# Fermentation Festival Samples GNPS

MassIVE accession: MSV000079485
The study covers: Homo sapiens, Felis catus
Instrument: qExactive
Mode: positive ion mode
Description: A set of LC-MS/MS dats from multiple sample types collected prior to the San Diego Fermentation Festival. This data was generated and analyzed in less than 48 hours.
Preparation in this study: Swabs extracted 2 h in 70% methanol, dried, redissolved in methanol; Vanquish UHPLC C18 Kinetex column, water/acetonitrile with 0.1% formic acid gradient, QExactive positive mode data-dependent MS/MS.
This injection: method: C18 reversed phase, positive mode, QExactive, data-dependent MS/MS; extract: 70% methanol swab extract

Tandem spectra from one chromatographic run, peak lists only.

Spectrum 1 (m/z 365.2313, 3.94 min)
<msms>
<peak mz="105.0701" I="18"/>
<peak mz="107.0860" I="24"/>
<peak mz="109.0650" I="19"/>
<peak mz="109.1013" I="21"/>
<peak mz="119.0855" I="38"/>
<peak mz="121.1013" I="17"/>
<peak mz="123.0802" I="14"/>
<peak mz="125.0961" I="31"/>
<peak mz="127.1117" I="14"/>
<peak mz="131.0854" I="35"/>
<peak mz="133.1010" I="14"/>
<peak mz="135.0803" I="25"/>
<peak mz="143.0854" I="23"/>
<peak mz="145.1009" I="37"/>
<peak mz="147.0803" I="37"/>
<peak mz="147.1169" I="13"/>
<peak mz="149.0958" I="16"/>
<peak mz="157.1013" I="17"/>
<peak mz="159.1170" I="18"/>
<peak mz="161.0958" I="16"/>
<peak mz="163.1116" I="22"/>
<peak mz="171.1166" I="16"/>
<peak mz="175.1115" I="13"/>
<peak mz="177.0902" I="16"/>
<peak mz="273.1843" I="64"/>
<peak mz="347.1822" I="13"/>
<peak mz="347.2216" I="13"/>
<peak mz="365.2302" I="100"/>
</msms>

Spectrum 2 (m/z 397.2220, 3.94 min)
<msms>
<peak mz="107.0857" I="29"/>
<peak mz="109.0651" I="6"/>
<peak mz="109.1015" I="15"/>
<peak mz="111.0808" I="5"/>
<peak mz="119.0859" I="5"/>
<peak mz="121.1014" I="6"/>
<peak mz="123.0804" I="11"/>
<peak mz="125.0961" I="100"/>
<peak mz="127.1117" I="14"/>
<peak mz="133.1012" I="7"/>
<peak mz="135.0805" I="16"/>
<peak mz="137.0959" I="5"/>
<peak mz="143.1065" I="8"/>
<peak mz="147.1166" I="6"/>
<peak mz="151.0751" I="5"/>
<peak mz="153.0908" I="20"/>
<peak mz="155.1061" I="14"/>
<peak mz="163.1116" I="6"/>
<peak mz="165.1272" I="6"/>
<peak mz="171.1013" I="28"/>
<peak mz="183.1376" I="5"/>
<peak mz="189.1119" I="89"/>
<peak mz="191.1064" I="5"/>
<peak mz="209.1170" I="24"/>
<peak mz="227.1274" I="66"/>
<peak mz="245.1373" I="21"/>
<peak mz="256.2266" I="20"/>
<peak mz="379.2091" I="7"/>
</msms>

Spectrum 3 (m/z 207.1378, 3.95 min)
<msms>
<peak mz="105.0701" I="19"/>
<peak mz="107.0857" I="30"/>
<peak mz="109.0650" I="21"/>
<peak mz="119.0492" I="16"/>
<peak mz="119.0857" I="24"/>
<peak mz="121.1013" I="15"/>
<peak mz="123.0805" I="26"/>
<peak mz="131.0856" I="15"/>
<peak mz="133.1009" I="15"/>
<peak mz="135.0805" I="16"/>
<peak mz="137.0953" I="19"/>
<peak mz="145.1008" I="6"/>
<peak mz="147.0440" I="17"/>
<peak mz="147.0802" I="19"/>
<peak mz="147.1167" I="34"/>
<peak mz="149.0959" I="63"/>
<peak mz="151.0750" I="15"/>
<peak mz="155.9768" I="11"/>
<peak mz="161.0961" I="10"/>
<peak mz="161.1325" I="25"/>
<peak mz="164.0464" I="18"/>
<peak mz="165.1271" I="17"/>
<peak mz="171.1165" I="12"/>
<peak mz="179.0699" I="29"/>
<peak mz="189.1270" I="62"/>
<peak mz="189.1633" I="18"/>
<peak mz="192.0425" I="9"/>
<peak mz="207.1378" I="100"/>
</msms>

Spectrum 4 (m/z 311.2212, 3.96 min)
<msms>
<peak mz="105.0701" I="12"/>
<peak mz="107.0858" I="26"/>
<peak mz="109.1014" I="40"/>
<peak mz="111.0807" I="11"/>
<peak mz="119.0857" I="19"/>
<peak mz="121.1013" I="13"/>
<peak mz="123.0806" I="12"/>
<peak mz="125.0962" I="32"/>
<peak mz="133.1012" I="19"/>
<peak mz="135.1167" I="13"/>
<peak mz="137.0960" I="19"/>
<peak mz="139.1115" I="43"/>
<peak mz="145.1014" I="13"/>
<peak mz="147.1164" I="10"/>
<peak mz="149.0959" I="14"/>
<peak mz="151.1117" I="36"/>
<peak mz="155.1064" I="22"/>
<peak mz="159.1167" I="15"/>
<peak mz="163.1115" I="35"/>
<peak mz="165.1273" I="12"/>
<peak mz="177.1271" I="19"/>
<peak mz="193.1217" I="11"/>
<peak mz="195.1376" I="17"/>
<peak mz="223.1328" I="14"/>
<peak mz="257.1898" I="11"/>
<peak mz="275.2001" I="43"/>
<peak mz="293.2106" I="100"/>
<peak mz="311.2190" I="14"/>
</msms>

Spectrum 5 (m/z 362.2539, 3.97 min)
<msms>
<peak mz="107.0857" I="36"/>
<peak mz="109.1016" I="28"/>
<peak mz="119.0856" I="20"/>
<peak mz="121.1013" I="21"/>
<peak mz="123.0805" I="16"/>
<peak mz="125.0961" I="68"/>
<peak mz="131.0856" I="15"/>
<peak mz="133.1011" I="24"/>
<peak mz="137.0961" I="18"/>
<peak mz="139.1117" I="28"/>
<peak mz="149.0594" I="15"/>
<peak mz="149.0960" I="19"/>
<peak mz="151.1119" I="15"/>
<peak mz="153.0906" I="15"/>
<peak mz="155.1065" I="48"/>
<peak mz="163.1117" I="21"/>
<peak mz="165.0907" I="19"/>
<peak mz="179.0701" I="17"/>
<peak mz="179.1067" I="17"/>
<peak mz="189.1119" I="32"/>
<peak mz="193.1222" I="54"/>
<peak mz="209.1175" I="40"/>
<peak mz="213.1117" I="26"/>
<peak mz="263.1990" I="27"/>
<peak mz="273.1844" I="22"/>
<peak mz="283.1896" I="18"/>
<peak mz="291.1949" I="100"/>
<peak mz="309.2046" I="25"/>
</msms>

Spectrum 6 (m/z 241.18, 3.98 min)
<msms>
<peak mz="107.0858" I="81"/>
<peak mz="109.0651" I="4"/>
<peak mz="109.1014" I="3"/>
<peak mz="111.0809" I="3"/>
<peak mz="121.1013" I="8"/>
<peak mz="123.0804" I="3"/>
<peak mz="125.0961" I="100"/>
<peak mz="139.1115" I="3"/>
<peak mz="143.1066" I="20"/>
<peak mz="149.0952" I="2"/>
<peak mz="153.0910" I="4"/>
<peak mz="163.1118" I="3"/>
<peak mz="163.1482" I="3"/>
<peak mz="181.1219" I="4"/>
<peak mz="181.1590" I="5"/>
<peak mz="187.1481" I="3"/>
<peak mz="194.9435" I="13"/>
<peak mz="195.1375" I="4"/>
<peak mz="199.1685" I="3"/>
<peak mz="205.1588" I="4"/>
<peak mz="217.9587" I="6"/>
<peak mz="223.1321" I="3"/>
<peak mz="223.1694" I="5"/>
</msms>

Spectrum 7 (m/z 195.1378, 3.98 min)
<msms>
<peak mz="101.0600" I="11"/>
<peak mz="105.0701" I="22"/>
<peak mz="107.0495" I="8"/>
<peak mz="107.0858" I="71"/>
<peak mz="109.0652" I="14"/>
<peak mz="109.1013" I="17"/>
<peak mz="111.0806" I="17"/>
<peak mz="117.0701" I="34"/>
<peak mz="119.0856" I="17"/>
<peak mz="121.0649" I="28"/>
<peak mz="121.1013" I="50"/>
<peak mz="123.1167" I="13"/>
<peak mz="125.0597" I="8"/>
<peak mz="131.0854" I="41"/>
<peak mz="133.1011" I="80"/>
<peak mz="135.0804" I="16"/>
<peak mz="135.1167" I="93"/>
<peak mz="137.0957" I="8"/>
<peak mz="139.0387" I="10"/>
<peak mz="149.0962" I="13"/>
<peak mz="149.1323" I="84"/>
<peak mz="151.1115" I="18"/>
<peak mz="159.1166" I="75"/>
<peak mz="177.0554" I="9"/>
<peak mz="177.0909" I="7"/>
<peak mz="177.1272" I="48"/>
<peak mz="177.1636" I="28"/>
<peak mz="195.1377" I="100"/>
</msms>

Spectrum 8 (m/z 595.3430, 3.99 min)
<msms>
<peak mz="125.0965" I="5"/>
<peak mz="165.0894" I="2"/>
<peak mz="175.0729" I="2"/>
<peak mz="191.1050" I="2"/>
<peak mz="193.1206" I="6"/>
<peak mz="195.0990" I="2"/>
<peak mz="209.1152" I="2"/>
<peak mz="249.1473" I="2"/>
<peak mz="293.1718" I="3"/>
<peak mz="309.1677" I="2"/>
<peak mz="318.1789" I="2"/>
<peak mz="335.1820" I="5"/>
<peak mz="337.1978" I="2"/>
<peak mz="353.1940" I="4"/>
<peak mz="363.2165" I="4"/>
<peak mz="379.2094" I="31"/>
<peak mz="393.2245" I="6"/>
<peak mz="395.2039" I="2"/>
<peak mz="419.2410" I="2"/>
<peak mz="421.2192" I="6"/>
<peak mz="435.2387" I="3"/>
<peak mz="437.2515" I="13"/>
<peak mz="453.2422" I="9"/>
<peak mz="479.2600" I="17"/>
<peak mz="519.2948" I="2"/>
<peak mz="537.3058" I="14"/>
<peak mz="577.3387" I="9"/>
<peak mz="595.3445" I="100"/>
</msms>

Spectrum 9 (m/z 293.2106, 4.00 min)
<msms>
<peak mz="105.0702" I="6"/>
<peak mz="107.0857" I="12"/>
<peak mz="109.1015" I="9"/>
<peak mz="111.0805" I="7"/>
<peak mz="119.0856" I="9"/>
<peak mz="121.1012" I="8"/>
<peak mz="123.0804" I="7"/>
<peak mz="125.0961" I="6"/>
<peak mz="127.1117" I="8"/>
<peak mz="131.0854" I="7"/>
<peak mz="133.1010" I="7"/>
<peak mz="135.1164" I="6"/>
<peak mz="137.0959" I="8"/>
<peak mz="145.1009" I="9"/>
<peak mz="147.1166" I="6"/>
<peak mz="149.0960" I="13"/>
<peak mz="151.1116" I="52"/>
<peak mz="153.0906" I="7"/>
<peak mz="159.1166" I="9"/>
<peak mz="163.1116" I="20"/>
<peak mz="165.1271" I="12"/>
<peak mz="177.1272" I="12"/>
<peak mz="187.1114" I="7"/>
<peak mz="205.1221" I="5"/>
<peak mz="223.1325" I="14"/>
<peak mz="257.1893" I="6"/>
<peak mz="275.2001" I="22"/>
<peak mz="293.2104" I="100"/>
</msms>

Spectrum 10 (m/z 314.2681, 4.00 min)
<msms>
<peak mz="105.0338" I="3"/>
<peak mz="107.0856" I="4"/>
<peak mz="109.1015" I="9"/>
<peak mz="119.0855" I="3"/>
<peak mz="121.1013" I="10"/>
<peak mz="123.1171" I="7"/>
<peak mz="125.0959" I="5"/>
<peak mz="135.1165" I="5"/>
<peak mz="141.1272" I="12"/>
<peak mz="149.0965" I="3"/>
<peak mz="163.0752" I="8"/>
<peak mz="250.2514" I="6"/>
<peak mz="251.2359" I="7"/>
<peak mz="273.0603" I="3"/>
<peak mz="278.2186" I="4"/>
<peak mz="278.2472" I="26"/>
<peak mz="279.2312" I="4"/>
<peak mz="291.0698" I="20"/>
<peak mz="296.2579" I="100"/>
<peak mz="314.2682" I="100"/>
</msms>

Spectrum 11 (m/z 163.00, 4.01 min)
<msms>
<peak mz="105.0338" I="10"/>
<peak mz="116.9663" I="25"/>
<peak mz="139.9820" I="100"/>
</msms>

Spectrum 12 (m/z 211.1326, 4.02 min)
<msms>
<peak mz="105.0701" I="26"/>
<peak mz="107.0494" I="7"/>
<peak mz="107.0859" I="15"/>
<peak mz="109.0650" I="4"/>
<peak mz="109.1013" I="4"/>
<peak mz="111.0442" I="9"/>
<peak mz="111.0809" I="22"/>
<peak mz="113.0600" I="17"/>
<peak mz="119.0857" I="34"/>
<peak mz="121.0651" I="3"/>
<peak mz="121.1017" I="15"/>
<peak mz="123.0807" I="3"/>
<peak mz="129.0699" I="23"/>
<peak mz="131.0856" I="21"/>
<peak mz="133.0648" I="6"/>
<peak mz="133.1012" I="37"/>
<peak mz="135.1168" I="4"/>
<peak mz="137.0958" I="3"/>
<peak mz="147.0806" I="8"/>
<peak mz="147.1168" I="38"/>
<peak mz="149.0597" I="9"/>
<peak mz="149.0958" I="20"/>
<peak mz="157.1011" I="48"/>
<peak mz="165.1271" I="10"/>
<peak mz="175.1114" I="52"/>
<peak mz="175.1473" I="8"/>
<peak mz="193.1221" I="100"/>
<peak mz="211.1325" I="46"/>
</msms>

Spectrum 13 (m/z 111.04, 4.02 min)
<msms>
<peak mz="104.9005" I="78"/>
<peak mz="105.0449" I="100"/>
</msms>

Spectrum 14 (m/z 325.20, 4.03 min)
<msms>
<peak mz="107.0859" I="32"/>
<peak mz="109.0649" I="28"/>
<peak mz="109.1013" I="40"/>
<peak mz="119.0857" I="31"/>
<peak mz="121.1012" I="32"/>
<peak mz="123.0808" I="29"/>
<peak mz="125.0964" I="43"/>
<peak mz="133.1012" I="24"/>
<peak mz="135.0804" I="34"/>
<peak mz="135.1168" I="24"/>
<peak mz="137.0960" I="41"/>
<peak mz="145.1009" I="32"/>
<peak mz="149.0961" I="38"/>
<peak mz="151.1117" I="29"/>
<peak mz="153.0909" I="38"/>
<peak mz="161.0959" I="55"/>
<peak mz="163.1115" I="36"/>
<peak mz="179.1066" I="26"/>
<peak mz="191.1061" I="38"/>
<peak mz="193.1222" I="46"/>
<peak mz="203.1062" I="36"/>
<peak mz="205.1225" I="32"/>
<peak mz="243.1741" I="27"/>
<peak mz="261.1849" I="46"/>
<peak mz="271.1684" I="41"/>
<peak mz="289.1800" I="100"/>
<peak mz="307.1892" I="72"/>
<peak mz="325.1971" I="88"/>
</msms>

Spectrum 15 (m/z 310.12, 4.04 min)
<msms>
<peak mz="100.0219" I="35"/>
<peak mz="116.0166" I="32"/>
<peak mz="118.0322" I="40"/>
<peak mz="166.9561" I="100"/>
<peak mz="184.9665" I="2"/>
<peak mz="197.9986" I="2"/>
<peak mz="292.1983" I="3"/>
</msms>

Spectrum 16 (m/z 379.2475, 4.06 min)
<msms>
<peak mz="105.0704" I="10"/>
<peak mz="107.0858" I="18"/>
<peak mz="109.1013" I="15"/>
<peak mz="119.0855" I="17"/>
<peak mz="121.1013" I="22"/>
<peak mz="123.0808" I="18"/>
<peak mz="125.0597" I="14"/>
<peak mz="125.0962" I="20"/>
<peak mz="127.1118" I="13"/>
<peak mz="133.1013" I="14"/>
<peak mz="135.1168" I="12"/>
<peak mz="141.0911" I="9"/>
<peak mz="145.1013" I="9"/>
<peak mz="147.1168" I="15"/>
<peak mz="149.0594" I="8"/>
<peak mz="149.0960" I="13"/>
<peak mz="149.1321" I="14"/>
<peak mz="155.1065" I="10"/>
<peak mz="159.1168" I="10"/>
<peak mz="161.0966" I="9"/>
<peak mz="163.1115" I="12"/>
<peak mz="167.1066" I="10"/>
<peak mz="173.1323" I="8"/>
<peak mz="183.1376" I="14"/>
<peak mz="191.1060" I="16"/>
<peak mz="209.1170" I="100"/>
<peak mz="361.2367" I="9"/>
<peak mz="379.2469" I="33"/>
</msms>

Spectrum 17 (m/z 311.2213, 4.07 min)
<msms>
<peak mz="107.0857" I="20"/>
<peak mz="109.1014" I="44"/>
<peak mz="111.0807" I="16"/>
<peak mz="119.0858" I="20"/>
<peak mz="121.1015" I="15"/>
<peak mz="123.0808" I="10"/>
<peak mz="125.0961" I="25"/>
<peak mz="127.1116" I="13"/>
<peak mz="131.0854" I="14"/>
<peak mz="133.1010" I="26"/>
<peak mz="135.1169" I="14"/>
<peak mz="137.0961" I="19"/>
<peak mz="139.1116" I="61"/>
<peak mz="141.0908" I="14"/>
<peak mz="147.1168" I="10"/>
<peak mz="149.0959" I="17"/>
<peak mz="151.1116" I="52"/>
<peak mz="155.1064" I="30"/>
<peak mz="159.1167" I="22"/>
<peak mz="161.0958" I="19"/>
<peak mz="163.1118" I="28"/>
<peak mz="165.1269" I="14"/>
<peak mz="177.1273" I="27"/>
<peak mz="179.1064" I="23"/>
<peak mz="195.1377" I="16"/>
<peak mz="257.1891" I="14"/>
<peak mz="275.2001" I="61"/>
<peak mz="293.2104" I="100"/>
</msms>

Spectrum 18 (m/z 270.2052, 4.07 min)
<msms>
<peak mz="109.1013" I="2"/>
<peak mz="176.1433" I="13"/>
<peak mz="184.0526" I="2"/>
<peak mz="212.0834" I="13"/>
<peak mz="234.1845" I="6"/>
<peak mz="252.1145" I="27"/>
<peak mz="252.1732" I="2"/>
<peak mz="252.1954" I="82"/>
<peak mz="270.2058" I="100"/>
</msms>

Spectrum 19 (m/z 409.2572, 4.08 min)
<msms>
<peak mz="105.0703" I="4"/>
<peak mz="107.0857" I="16"/>
<peak mz="109.0650" I="7"/>
<peak mz="109.1013" I="9"/>
<peak mz="119.0859" I="12"/>
<peak mz="121.0648" I="6"/>
<peak mz="121.1016" I="4"/>
<peak mz="123.0803" I="11"/>
<peak mz="123.1169" I="4"/>
<peak mz="125.0961" I="9"/>
<peak mz="127.0751" I="4"/>
<peak mz="127.1115" I="9"/>
<peak mz="133.1011" I="8"/>
<peak mz="137.0961" I="10"/>
<peak mz="145.1011" I="7"/>
<peak mz="147.1169" I="4"/>
<peak mz="149.0961" I="3"/>
<peak mz="151.1114" I="6"/>
<peak mz="153.0907" I="8"/>
<peak mz="155.1064" I="7"/>
<peak mz="159.1168" I="4"/>
<peak mz="161.0960" I="4"/>
<peak mz="163.1115" I="4"/>
<peak mz="165.0908" I="7"/>
<peak mz="249.1459" I="8"/>
<peak mz="257.0432" I="4"/>
<peak mz="391.2486" I="10"/>
<peak mz="409.2558" I="100"/>
</msms>

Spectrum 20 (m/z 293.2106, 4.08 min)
<msms>
<peak mz="105.0702" I="12"/>
<peak mz="107.0858" I="19"/>
<peak mz="109.1014" I="12"/>
<peak mz="111.0807" I="9"/>
<peak mz="119.0857" I="20"/>
<peak mz="121.1015" I="14"/>
<peak mz="123.0804" I="11"/>
<peak mz="125.0961" I="13"/>
<peak mz="127.1117" I="12"/>
<peak mz="131.0855" I="11"/>
<peak mz="133.1008" I="17"/>
<peak mz="135.0802" I="10"/>
<peak mz="135.1168" I="10"/>
<peak mz="137.0960" I="11"/>
<peak mz="145.1009" I="17"/>
<peak mz="147.1166" I="20"/>
<peak mz="149.0959" I="29"/>
<peak mz="151.1116" I="59"/>
<peak mz="153.0906" I="17"/>
<peak mz="159.1165" I="14"/>
<peak mz="161.0958" I="8"/>
<peak mz="163.1117" I="25"/>
<peak mz="165.1271" I="9"/>
<peak mz="177.1277" I="14"/>
<peak mz="223.1322" I="14"/>
<peak mz="257.1897" I="11"/>
<peak mz="275.2000" I="82"/>
<peak mz="293.2107" I="100"/>
</msms>

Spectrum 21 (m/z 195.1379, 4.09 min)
<msms>
<peak mz="101.0602" I="5"/>
<peak mz="105.0702" I="20"/>
<peak mz="107.0496" I="5"/>
<peak mz="107.0858" I="68"/>
<peak mz="109.0651" I="10"/>
<peak mz="109.1015" I="13"/>
<peak mz="111.0805" I="15"/>
<peak mz="117.0700" I="32"/>
<peak mz="119.0856" I="9"/>
<peak mz="121.0648" I="17"/>
<peak mz="121.1012" I="33"/>
<peak mz="123.0803" I="6"/>
<peak mz="123.1167" I="8"/>
<peak mz="125.0597" I="5"/>
<peak mz="131.0854" I="35"/>
<peak mz="133.1012" I="85"/>
<peak mz="135.0804" I="22"/>
<peak mz="135.1167" I="93"/>
<peak mz="149.0963" I="10"/>
<peak mz="149.1323" I="72"/>
<peak mz="151.1116" I="18"/>
<peak mz="159.1166" I="69"/>
<peak mz="163.0747" I="6"/>
<peak mz="167.1431" I="3"/>
<peak mz="177.0909" I="6"/>
<peak mz="177.1273" I="54"/>
<peak mz="177.1631" I="17"/>
<peak mz="195.1378" I="100"/>
</msms>

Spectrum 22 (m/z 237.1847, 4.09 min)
<msms>
<peak mz="105.0701" I="13"/>
<peak mz="107.0858" I="19"/>
<peak mz="109.0650" I="22"/>
<peak mz="109.1014" I="16"/>
<peak mz="119.0854" I="9"/>
<peak mz="121.1013" I="9"/>
<peak mz="123.0804" I="7"/>
<peak mz="123.1170" I="13"/>
<peak mz="125.0962" I="12"/>
<peak mz="127.0752" I="5"/>
<peak mz="127.1117" I="74"/>
<peak mz="131.0856" I="3"/>
<peak mz="133.1012" I="43"/>
<peak mz="135.1168" I="3"/>
<peak mz="139.1116" I="6"/>
<peak mz="143.1066" I="11"/>
<peak mz="145.1010" I="25"/>
<peak mz="147.1168" I="8"/>
<peak mz="151.1116" I="100"/>
<peak mz="155.1064" I="19"/>
<peak mz="159.1167" I="7"/>
<peak mz="173.1324" I="3"/>
<peak mz="177.1273" I="4"/>
<peak mz="191.1427" I="3"/>
<peak mz="201.1636" I="7"/>
<peak mz="219.1374" I="4"/>
<peak mz="219.1742" I="5"/>
<peak mz="237.1842" I="8"/>
</msms>

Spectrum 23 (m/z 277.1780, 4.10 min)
<msms>
<peak mz="105.0702" I="3"/>
<peak mz="107.0858" I="8"/>
<peak mz="109.1014" I="4"/>
<peak mz="119.0857" I="4"/>
<peak mz="121.1013" I="8"/>
<peak mz="123.0806" I="2"/>
<peak mz="131.0860" I="2"/>
<peak mz="133.1012" I="5"/>
<peak mz="135.1168" I="11"/>
<peak mz="137.0965" I="2"/>
<peak mz="145.1012" I="3"/>
<peak mz="147.1169" I="4"/>
<peak mz="149.1323" I="7"/>
<peak mz="151.1119" I="2"/>
<peak mz="157.1009" I="2"/>
<peak mz="159.1163" I="2"/>
<peak mz="161.0958" I="2"/>
<peak mz="161.1323" I="3"/>
<peak mz="163.1119" I="2"/>
<peak mz="171.1167" I="2"/>
<peak mz="185.1321" I="2"/>
<peak mz="195.1168" I="2"/>
<peak mz="213.1278" I="2"/>
<peak mz="231.1754" I="2"/>
<peak mz="241.1947" I="2"/>
<peak mz="259.1702" I="2"/>
<peak mz="259.2051" I="4"/>
<peak mz="277.1771" I="100"/>
</msms>

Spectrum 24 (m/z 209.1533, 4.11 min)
<msms>
<peak mz="105.0700" I="32"/>
<peak mz="107.0859" I="81"/>
<peak mz="109.0651" I="24"/>
<peak mz="109.1014" I="43"/>
<peak mz="111.0808" I="34"/>
<peak mz="119.0858" I="24"/>
<peak mz="121.0649" I="60"/>
<peak mz="121.1015" I="43"/>
<peak mz="123.0804" I="76"/>
<peak mz="125.0599" I="28"/>
<peak mz="125.0962" I="20"/>
<peak mz="131.0855" I="45"/>
<peak mz="133.1011" I="79"/>
<peak mz="135.0805" I="23"/>
<peak mz="135.1168" I="37"/>
<peak mz="145.1014" I="20"/>
<peak mz="149.0597" I="59"/>
<peak mz="149.0963" I="37"/>
<peak mz="149.1324" I="48"/>
<peak mz="151.1117" I="75"/>
<peak mz="153.0908" I="30"/>
<peak mz="163.1118" I="24"/>
<peak mz="163.1478" I="27"/>
<peak mz="173.1319" I="43"/>
<peak mz="177.0545" I="22"/>
<peak mz="191.1067" I="21"/>
<peak mz="191.1429" I="49"/>
<peak mz="209.1530" I="100"/>
</msms>

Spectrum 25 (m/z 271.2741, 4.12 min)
<msms>
<peak mz="240.2318" I="100"/>
<peak mz="248.1235" I="2"/>
<peak mz="254.2474" I="13"/>
<peak mz="271.2739" I="14"/>
</msms>

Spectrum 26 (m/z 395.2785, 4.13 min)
<msms>
<peak mz="105.0701" I="14"/>
<peak mz="107.0857" I="26"/>
<peak mz="109.0651" I="13"/>
<peak mz="109.1012" I="21"/>
<peak mz="119.0857" I="12"/>
<peak mz="121.1015" I="15"/>
<peak mz="123.0806" I="17"/>
<peak mz="125.0962" I="100"/>
<peak mz="127.1117" I="46"/>
<peak mz="133.1011" I="22"/>
<peak mz="135.0807" I="11"/>
<peak mz="137.0960" I="10"/>
<peak mz="147.1167" I="19"/>
<peak mz="149.0962" I="21"/>
<peak mz="151.1122" I="15"/>
<peak mz="155.1065" I="28"/>
<peak mz="161.1319" I="11"/>
<peak mz="165.1270" I="26"/>
<peak mz="173.1327" I="16"/>
<peak mz="183.1377" I="10"/>
<peak mz="189.1272" I="32"/>
<peak mz="191.1426" I="19"/>
<peak mz="193.1584" I="21"/>
<peak mz="207.1375" I="12"/>
<peak mz="209.1536" I="22"/>
<peak mz="221.1531" I="24"/>
<peak mz="277.2159" I="11"/>
<peak mz="359.2576" I="13"/>
</msms>

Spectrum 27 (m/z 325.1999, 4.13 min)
<msms>
<peak mz="107.0858" I="41"/>
<peak mz="109.0650" I="26"/>
<peak mz="109.1013" I="48"/>
<peak mz="119.0858" I="32"/>
<peak mz="121.1010" I="35"/>
<peak mz="123.0805" I="32"/>
<peak mz="125.0962" I="37"/>
<peak mz="127.1119" I="23"/>
<peak mz="133.1013" I="44"/>
<peak mz="135.0804" I="40"/>
<peak mz="137.0959" I="43"/>
<peak mz="145.1009" I="30"/>
<peak mz="149.0960" I="29"/>
<peak mz="151.1118" I="37"/>
<peak mz="153.0905" I="27"/>
<peak mz="155.1067" I="39"/>
<peak mz="161.0960" I="22"/>
<peak mz="163.1119" I="38"/>
<peak mz="165.1272" I="29"/>
<peak mz="179.1065" I="26"/>
<peak mz="191.1062" I="25"/>
<peak mz="205.1225" I="22"/>
<peak mz="209.1178" I="29"/>
<peak mz="261.1844" I="48"/>
<peak mz="271.1687" I="41"/>
<peak mz="289.1794" I="96"/>
<peak mz="307.1898" I="56"/>
<peak mz="325.1983" I="100"/>
</msms>

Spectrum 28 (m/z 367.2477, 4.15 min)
<msms>
<peak mz="105.0700" I="19"/>
<peak mz="107.0495" I="17"/>
<peak mz="107.0857" I="30"/>
<peak mz="109.1013" I="17"/>
<peak mz="119.0857" I="23"/>
<peak mz="121.1014" I="16"/>
<peak mz="125.0961" I="24"/>
<peak mz="131.0853" I="15"/>
<peak mz="133.1012" I="24"/>
<peak mz="135.0802" I="12"/>
<peak mz="137.0959" I="22"/>
<peak mz="145.1009" I="14"/>
<peak mz="147.1166" I="27"/>
<peak mz="149.0959" I="39"/>
<peak mz="151.1114" I="12"/>
<peak mz="159.1166" I="13"/>
<peak mz="163.1114" I="20"/>
<peak mz="165.1273" I="10"/>
<peak mz="173.1320" I="15"/>
<peak mz="175.1117" I="15"/>
<peak mz="177.1274" I="16"/>
<peak mz="189.1124" I="11"/>
<peak mz="191.1425" I="14"/>
<peak mz="229.1952" I="11"/>
<peak mz="247.2057" I="11"/>
<peak mz="257.1892" I="16"/>
<peak mz="275.2001" I="100"/>
<peak mz="349.1980" I="10"/>
</msms>

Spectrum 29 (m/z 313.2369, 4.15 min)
<msms>
<peak mz="105.0702" I="9"/>
<peak mz="107.0857" I="24"/>
<peak mz="109.1014" I="31"/>
<peak mz="111.0807" I="9"/>
<peak mz="119.0855" I="15"/>
<peak mz="121.1013" I="16"/>
<peak mz="123.1169" I="8"/>
<peak mz="125.0961" I="18"/>
<peak mz="127.1117" I="17"/>
<peak mz="133.1012" I="19"/>
<peak mz="135.1168" I="28"/>
<peak mz="137.0960" I="11"/>
<peak mz="141.1272" I="100"/>
<peak mz="145.1011" I="15"/>
<peak mz="147.1165" I="9"/>
<peak mz="149.1323" I="13"/>
<peak mz="151.1116" I="24"/>
<peak mz="153.1272" I="16"/>
<peak mz="155.1071" I="7"/>
<peak mz="161.1325" I="19"/>
<peak mz="163.1115" I="27"/>
<peak mz="165.1272" I="9"/>
<peak mz="169.1222" I="43"/>
<peak mz="179.1429" I="12"/>
<peak mz="241.1948" I="11"/>
<peak mz="259.2052" I="15"/>
<peak mz="277.2158" I="95"/>
<peak mz="295.2264" I="71"/>
</msms>

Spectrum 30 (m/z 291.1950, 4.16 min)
<msms>
<peak mz="105.0702" I="30"/>
<peak mz="107.0493" I="32"/>
<peak mz="107.0858" I="38"/>
<peak mz="109.0650" I="34"/>
<peak mz="109.1013" I="25"/>
<peak mz="117.0700" I="30"/>
<peak mz="119.0856" I="69"/>
<peak mz="121.0649" I="20"/>
<peak mz="121.1013" I="27"/>
<peak mz="125.0960" I="34"/>
<peak mz="131.0854" I="49"/>
<peak mz="133.1010" I="21"/>
<peak mz="135.0804" I="70"/>
<peak mz="143.0854" I="26"/>
<peak mz="145.1009" I="68"/>
<peak mz="147.0803" I="68"/>
<peak mz="149.0960" I="31"/>
<peak mz="157.1008" I="27"/>
<peak mz="159.1167" I="26"/>
<peak mz="161.0958" I="40"/>
<peak mz="163.1115" I="40"/>
<peak mz="171.1163" I="21"/>
<peak mz="193.1221" I="31"/>
<peak mz="245.1897" I="20"/>
<peak mz="249.1480" I="28"/>
<peak mz="255.1738" I="21"/>
<peak mz="273.1847" I="100"/>
<peak mz="291.1948" I="99"/>
</msms>
